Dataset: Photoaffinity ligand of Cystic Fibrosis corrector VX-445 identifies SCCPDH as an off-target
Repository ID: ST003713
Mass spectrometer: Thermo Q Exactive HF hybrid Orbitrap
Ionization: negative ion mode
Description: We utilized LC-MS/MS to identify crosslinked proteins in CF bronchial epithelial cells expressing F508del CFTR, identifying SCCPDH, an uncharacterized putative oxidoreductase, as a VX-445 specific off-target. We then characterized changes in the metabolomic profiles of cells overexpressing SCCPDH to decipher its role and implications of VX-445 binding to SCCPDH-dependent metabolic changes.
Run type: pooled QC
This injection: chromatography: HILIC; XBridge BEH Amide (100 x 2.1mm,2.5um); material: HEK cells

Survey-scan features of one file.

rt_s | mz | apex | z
1163 | 90.010 | 5.8e4 | -
1163 | 146.938 | 4.6e4 | -
1163 | 109.040 | 4.3e4 | -
1163 | 190.928 | 6.5e4 | 1
1164 | 96.970 | 2.0e5 | -
1164 | 190.928 | 7.0e4 | -
1167 | 190.928 | 6.9e4 | -
1168 | 96.970 | 2.2e5 | -
1168 | 107.025 | 5.6e4 | -
1168 | 78.959 | 7.5e4 | -
1169 | 132.867 | 1.5e5 | -
1170 | 146.965 | 8.4e4 | -
1170 | 91.030 | 3.5e4 | -
1170 | 112.985 | 2.5e5 | -
1171 | 107.025 | 5.8e4 | -
1172 | 190.928 | 6.7e4 | -
1172 | 146.965 | 8.4e4 | -
1172 | 106.041 | 7.2e4 | -
1173 | 112.985 | 2.5e5 | -
1173 | 174.956 | 1.5e5 | -
1173 | 96.970 | 2.1e5 | -
1174 | 132.867 | 1.6e5 | -
1175 | 162.838 | 4.8e4 | -
1175 | 146.965 | 8.1e4 | -
1176 | 190.928 | 6.6e4 | -
1177 | 132.867 | 1.5e5 | -
1178 | 190.928 | 6.8e4 | -
1178 | 96.970 | 2.0e5 | -
1179 | 78.959 | 7.2e4 | -
1181 | 132.867 | 1.5e5 | -
1181 | 146.965 | 8.9e4 | -
1182 | 160.841 | 4.9e4 | -
1182 | 146.938 | 4.4e4 | -
1184 | 78.959 | 7.3e4 | -
1185 | 132.867 | 1.5e5 | -
1185 | 121.040 | 3.6e4 | -
1188 | 146.965 | 8.6e4 | -
1188 | 89.024 | 1.5e5 | -
1188 | 107.025 | 5.6e4 | -
1189 | 96.970 | 2.0e5 | -
1190 | 146.965 | 8.5e4 | -
1190 | 190.928 | 6.6e4 | -
1191 | 190.928 | 6.7e4 | -
1191 | 146.938 | 5.0e4 | -
1192 | 78.959 | 7.2e4 | -
1192 | 146.965 | 8.5e4 | -
1194 | 78.959 | 7.6e4 | -
1196 | 78.959 | 7.3e4 | -
1196 | 112.985 | 2.5e5 | -
1196 | 174.955 | 1.5e5 | -
1198 | 146.965 | 8.6e4 | -
1198 | 106.041 | 6.2e4 | -
1199 | 96.970 | 2.1e5 | -
1199 | 146.965 | 8.7e4 | -
1199 | 121.040 | 3.7e4 | -
1200 | 190.928 | 6.5e4 | -
1201 | 90.010 | 5.3e4 | -
1202 | 190.928 | 6.6e4 | -
1204 | 146.965 | 8.7e4 | -
1205 | 174.956 | 1.5e5 | -
1206 | 96.970 | 1.9e5 | -
1206 | 132.867 | 1.5e5 | -
1208 | 162.838 | 4.7e4 | -
1208 | 96.970 | 2.1e5 | -
1209 | 160.841 | 4.7e4 | -
1209 | 104.025 | 4.3e4 | -
1209 | 134.046 | 5.7e4 | -
1211 | 146.965 | 8.7e4 | -
1212 | 160.841 | 4.6e4 | -
1214 | 89.024 | 1.6e5 | -
1214 | 96.970 | 1.9e5 | -
1214 | 174.955 | 1.4e5 | -
1215 | 146.965 | 8.1e4 | -
1217 | 132.867 | 1.5e5 | -
1217 | 89.024 | 1.4e5 | -
1217 | 162.839 | 4.4e4 | -
1218 | 174.956 | 1.4e5 | -
1218 | 146.965 | 8.4e4 | -
1220 | 78.959 | 7.0e4 | -
1220 | 95.025 | 3.6e4 | -
1220 | 96.970 | 2.0e5 | -
1220 | 90.010 | 5.6e4 | -
1220 | 109.040 | 4.2e4 | -
1221 | 190.928 | 6.4e4 | -
1222 | 132.867 | 1.5e5 | -
1225 | 89.024 | 1.5e5 | -
1226 | 96.970 | 1.9e5 | -
1227 | 132.867 | 1.5e5 | -
1228 | 96.970 | 1.9e5 | -
1228 | 146.965 | 9.0e4 | -
1229 | 160.842 | 4.2e4 | -
1229 | 190.928 | 6.3e4 | -
1233 | 146.965 | 8.8e4 | -
1235 | 132.867 | 1.4e5 | -
1235 | 190.928 | 6.1e4 | -
1236 | 190.928 | 6.5e4 | -
1236 | 134.046 | 5.5e4 | 1
1237 | 96.970 | 1.9e5 | -
1238 | 132.867 | 1.4e5 | -
1239 | 89.024 | 1.5e5 | -
1239 | 132.867 | 1.5e5 | -
1240 | 78.959 | 6.7e4 | -
1241 | 96.970 | 1.9e5 | -
1242 | 78.959 | 6.2e4 | -
1242 | 104.025 | 4.1e4 | -
1243 | 90.010 | 5.3e4 | -
1244 | 78.959 | 6.7e4 | -
1245 | 146.965 | 8.5e4 | -
1245 | 96.970 | 1.9e5 | -
1246 | 190.928 | 6.6e4 | -
1247 | 146.965 | 8.7e4 | -
1250 | 132.867 | 1.6e5 | -
1250 | 146.965 | 8.3e4 | -
1253 | 146.965 | 8.7e4 | -
1253 | 89.024 | 1.4e5 | -
1255 | 132.867 | 1.5e5 | -
1258 | 96.970 | 1.8e5 | -
1260 | 146.965 | 8.9e4 | -
1260 | 78.959 | 6.6e4 | -
1264 | 190.928 | 5.7e4 | -
1265 | 146.965 | 8.7e4 | -
1267 | 146.965 | 9.1e4 | -
1267 | 190.928 | 6.6e4 | -
1268 | 132.867 | 1.5e5 | -
1270 | 146.965 | 9.0e4 | -
1270 | 78.959 | 6.6e4 | -
1271 | 107.025 | 5.5e4 | -
1274 | 146.965 | 8.7e4 | -
1278 | 96.970 | 1.8e5 | -
1278 | 132.867 | 1.5e5 | -
1280 | 78.959 | 6.3e4 | -
1283 | 89.024 | 1.5e5 | -
1285 | 89.024 | 1.4e5 | -
1285 | 146.965 | 9.1e4 | -
1286 | 78.959 | 6.4e4 | -
1287 | 132.867 | 1.5e5 | -
1288 | 96.970 | 1.8e5 | -
1290 | 132.867 | 1.6e5 | -
1291 | 160.841 | 5.1e4 | -
1293 | 89.024 | 1.5e5 | -
1293 | 78.959 | 6.3e4 | -
1297 | 106.040 | 7.5e4 | -
1298 | 89.024 | 1.5e5 | -
1299 | 174.956 | 1.2e5 | -
1300 | 146.965 | 8.7e4 | -
1300 | 78.959 | 6.1e4 | -
1301 | 96.970 | 1.8e5 | -
1301 | 146.965 | 8.3e4 | -
1303 | 146.965 | 8.5e4 | -
1305 | 96.970 | 1.7e5 | -
1307 | 146.965 | 9.2e4 | -
1309 | 146.965 | 8.7e4 | -
1311 | 146.965 | 8.5e4 | -
1312 | 136.862 | 4.7e4 | -
1312 | 132.867 | 1.6e5 | -
1315 | 89.024 | 1.5e5 | -
1316 | 96.970 | 1.7e5 | -
1316 | 132.867 | 1.4e5 | -
1319 | 78.959 | 6.4e4 | -
1319 | 164.956 | 3.8e4 | -
1326 | 96.970 | 1.7e5 | -
1328 | 146.965 | 8.7e4 | -
1329 | 89.024 | 1.4e5 | -
1332 | 132.867 | 1.5e5 | -
1333 | 89.024 | 1.5e5 | -
1335 | 96.970 | 1.6e5 | -
1335 | 132.867 | 1.5e5 | -
1338 | 146.965 | 8.5e4 | -
1346 | 132.867 | 1.5e5 | -
1349 | 89.024 | 1.4e5 | -
1349 | 146.965 | 9.0e4 | -
1354 | 132.867 | 1.5e5 | -
1354 | 89.024 | 1.4e5 | -
1357 | 78.959 | 5.9e4 | -
1365 | 89.024 | 1.5e5 | -
1370 | 146.965 | 9.1e4 | -
1372 | 132.867 | 1.5e5 | -
1375 | 106.041 | 9.5e4 | -
1380 | 89.024 | 1.4e5 | -
1381 | 174.956 | 8.5e4 | -
1396 | 132.867 | 1.5e5 | -
1402 | 89.024 | 1.4e5 | -
1413 | 106.041 | 1.1e5 | -
1435 | 106.041 | 1.1e5 | -
1442 | 106.040 | 8.9e4 | -
1472 | 106.041 | 1.5e5 | -
1476 | 106.041 | 1.3e5 | 1
1480 | 106.041 | 1.9e5 | -
1491 | 106.041 | 1.5e5 | -
1498 | 106.041 | 1.2e5 | -
1516 | 106.040 | 1.1e5 | -
1526 | 106.041 | 1.7e5 | 1
1534 | 106.041 | 8.0e4 | -
1537 | 106.040 | 1.1e5 | -
1543 | 106.041 | 9.6e4 | -
1545 | 106.040 | 1.3e5 | -
1560 | 106.041 | 1.3e5 | -
1574 | 106.040 | 1.1e5 | -
1580 | 106.041 | 1.0e5 | -
1590 | 106.041 | 1.5e5 | -
